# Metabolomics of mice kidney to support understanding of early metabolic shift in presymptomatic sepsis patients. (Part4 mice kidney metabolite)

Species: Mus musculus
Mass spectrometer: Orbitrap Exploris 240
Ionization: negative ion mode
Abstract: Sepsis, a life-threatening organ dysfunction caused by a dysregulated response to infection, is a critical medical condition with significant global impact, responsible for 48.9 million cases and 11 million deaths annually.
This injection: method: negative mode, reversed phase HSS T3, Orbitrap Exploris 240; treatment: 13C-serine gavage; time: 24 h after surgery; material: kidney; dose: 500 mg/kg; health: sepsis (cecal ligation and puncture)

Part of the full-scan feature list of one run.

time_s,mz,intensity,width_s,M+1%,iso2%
392,649.394,5.2e5,3,36,-
392,364.188,4.6e5,4,-,-
392,599.352,3.3e5,3,-,-
392,377.133,3.0e5,3,-,-
392,390.170,2.9e5,3,-,-
392,443.251,2.8e5,3,-,-
392,608.368,2.7e5,2,-,-
392,743.911,2.3e5,3,76,-
392,363.065,2.2e5,3,-,-
392,628.336,2.0e5,3,-,-
392,596.313,1.9e5,3,-,-
392,363.120,1.8e5,3,-,-
392,692.396,1.7e5,3,-,-
392,398.033,1.6e5,3,-,-
392,331.128,1.6e5,3,-,-
392,478.181,1.4e5,4,-,-
392,348.158,1.2e5,5,-,-
392,654.394,1.2e5,3,-,-
392,362.175,1.2e5,5,-,-
392,550.325,9.7e4,4,-,-
392,878.502,9.2e4,3,-,-
393,489.236,6.9e5,3,-,-
393,645.337,4.5e5,3,-,-
393,508.241,4.3e5,3,-,-
393,421.209,4.0e5,3,-,-
393,482.262,2.7e5,3,-,-
393,433.133,2.6e5,3,-,-
393,865.911,2.4e5,3,67,-
393,200.093,1.9e5,4,-,-
393,674.854,1.8e5,3,-,-
393,598.235,1.5e5,3,-,-
393,484.241,1.4e5,3,-,-
393,671.340,1.4e5,4,-,-
393,502.289,1.4e5,3,-,-
393,378.203,1.3e5,3,-,-
393,260.114,1.3e5,3,-,-
393,450.211,1.2e5,3,-,-
393,812.857,1.1e5,3,-,-
393,520.242,9.5e4,5,-,-
393,379.161,7.1e5,6,24,9
393,415.154,7.0e5,4,18,-
393,599.273,6.1e5,3,60,-
393,611.295,6.0e5,3,41,-
393,499.239,4.9e5,5,-,-
393,493.154,3.0e5,3,-,-
393,577.246,2.1e5,3,-,-
393,483.237,2.0e5,3,-,-
393,780.916,1.9e5,3,83,-
393,189.077,1.3e5,3,-,-
393,542.244,9.8e4,3,-,-
393,244.119,9.7e4,12,-,-
394,867.921,7.0e5,3,111,-
394,457.192,2.4e5,3,-,-
394,725.432,2.0e5,3,-,-
394,480.223,1.9e5,3,-,-
394,373.188,1.6e5,3,-,-
394,594.352,1.5e5,3,-,-
394,626.320,1.4e5,7,-,-
394,372.214,1.4e5,3,-,-
394,698.375,1.3e5,3,60,-
394,345.157,1.0e5,3,-,-
394,507.243,1.0e5,4,-,-
394,213.077,9.1e4,4,-,-
395,661.415,6.1e5,2,32,-
395,366.180,5.8e5,3,-,-
395,393.199,3.8e5,3,-,-
395,784.818,3.5e5,3,78,-
395,290.107,2.1e5,3,-,-
395,368.177,1.9e5,2,-,-
395,389.187,1.8e5,3,-,-
395,478.230,1.8e5,3,-,-
395,629.425,1.4e5,3,-,-
395,472.278,1.3e5,3,-,-
395,240.124,1.1e5,3,-,-
395,446.206,1.0e5,5,-,-
395,785.415,9.9e4,3,-,-
395,416.142,9.7e4,3,-,-
395,531.210,7.3e5,3,-,-
395,521.181,6.7e5,3,30,-
395,548.200,5.1e5,3,-,-
395,485.204,3.8e5,3,38,-
395,544.188,3.3e5,3,-,-
395,546.330,2.3e5,3,-,-
395,658.346,2.2e5,4,-,-
395,262.076,2.1e5,5,-,-
395,430.181,2.1e5,3,-,-
395,422.193,1.9e5,3,-,-
395,403.162,1.7e5,3,-,-
395,534.258,1.4e5,3,-,-
395,538.245,1.2e5,3,-,-
395,874.429,1.2e5,3,-,-
396,571.313,6.1e5,2,-,-
396,357.164,3.9e5,3,-,-
396,924.428,3.5e5,3,87,-
396,415.220,3.4e5,7,-,-
396,343.096,3.3e5,3,-,-
396,586.268,3.1e5,3,-,-
396,785.453,3.0e5,3,-,-
396,378.065,2.8e5,3,-,-
396,417.218,2.7e5,3,-,-
396,311.159,2.5e5,3,-,-
396,406.198,2.4e5,5,-,-
396,560.367,2.4e5,3,-,-
396,471.208,2.2e5,3,-,-
396,431.215,1.8e5,3,-,-
396,743.358,1.7e5,3,-,-
396,403.219,1.7e5,3,-,-
396,619.349,1.5e5,3,-,-
396,451.214,1.5e5,3,-,-
396,199.181,1.5e5,3,-,-
396,384.099,1.5e5,3,-,-
396,279.148,1.4e5,3,-,-
396,489.163,1.2e5,3,-,-
397,578.356,4.5e5,3,-,-
397,713.422,4.4e5,3,47,-
397,548.146,4.2e5,2,-,-
397,534.294,3.8e5,3,-,-
397,445.230,3.8e5,3,-,-
397,414.186,2.6e5,3,-,-
397,645.419,2.6e5,5,40,-
397,631.404,2.5e5,3,-,-
397,847.086,2.3e5,2,-,-
397,334.177,2.2e5,5,-,-
397,456.295,2.0e5,3,-,-
397,615.409,2.0e5,3,-,-
397,393.189,1.9e5,3,-,-
397,547.768,1.9e5,2,-,-
397,413.204,1.7e5,3,-,-
397,668.398,1.6e5,3,-,-
397,244.168,1.4e5,3,-,-
397,476.288,1.1e5,3,-,-
397,336.169,1.1e5,3,-,-
397,500.273,1.0e5,4,-,-
397,444.226,6.1e5,3,-,-
397,647.381,4.8e5,2,-,-
397,517.195,4.6e5,3,-,-
397,725.316,4.5e5,3,89,-
397,498.168,3.5e5,2,-,-
397,570.326,3.2e5,3,-,-
397,439.179,3.2e5,3,-,-
397,403.200,2.5e5,7,-,-
397,625.357,2.4e5,3,-,-
397,366.146,2.2e5,3,-,-
397,501.218,2.0e5,3,-,-
397,449.206,2.0e5,3,-,-
397,380.183,2.0e5,3,-,-
397,941.950,1.8e5,2,-,-
397,486.258,1.6e5,5,-,-
397,466.197,1.2e5,3,-,-
397,434.262,1.1e5,3,-,-
398,596.276,5.4e5,2,-,-
398,555.315,5.3e5,3,34,-
398,539.300,4.9e5,3,-,-
398,380.230,4.3e5,4,24,-
398,438.252,3.4e5,3,42,-
398,929.423,3.4e5,3,-,-
398,387.225,2.8e5,4,-,-
398,431.252,2.5e5,3,-,-
398,417.235,2.5e5,4,25,-
398,129.056,2.4e5,3,-,-
398,350.172,2.2e5,3,-,-
398,582.787,2.0e5,3,-,-
398,805.381,1.7e5,3,-,-
398,515.233,1.6e5,5,-,-
398,527.250,1.6e5,3,-,-
398,185.082,1.4e5,3,-,-
398,423.201,1.3e5,5,-,-
398,601.321,1.2e5,3,-,-
398,608.213,1.2e5,3,-,-
398,898.947,1.2e5,2,-,-
398,447.106,9.3e4,3,-,-
399,732.427,6.2e5,3,34,-
399,429.236,5.8e5,5,18,-
399,564.304,5.4e5,3,39,-
399,715.436,5.2e5,3,43,-
399,949.397,4.9e5,3,111,-
399,669.431,4.8e5,3,42,-
399,713.394,4.8e5,2,-,-
399,728.348,4.5e5,3,47,-
399,616.334,3.8e5,3,-,-
399,783.424,3.5e5,3,46,-
399,566.311,2.7e5,3,-,-
399,827.394,2.6e5,3,64,-
399,291.991,2.5e5,3,-,-
399,421.209,2.4e5,3,-,-
399,229.119,2.3e5,3,-,-
399,501.283,2.3e5,3,-,-
399,594.315,2.2e5,3,-,-
399,728.413,2.2e5,3,-,-
399,274.130,1.8e5,3,-,-
399,260.054,1.7e5,3,-,-
399,274.989,1.5e5,3,-,-
399,916.453,1.5e5,2,111,-
399,336.989,1.5e5,3,-,-
399,283.083,1.3e5,5,-,-
399,598.393,1.3e5,3,-,-
399,247.119,1.2e5,3,-,-
399,115.076,1.2e5,3,-,-
399,391.199,1.1e5,8,-,-
399,320.995,1.1e5,3,-,-
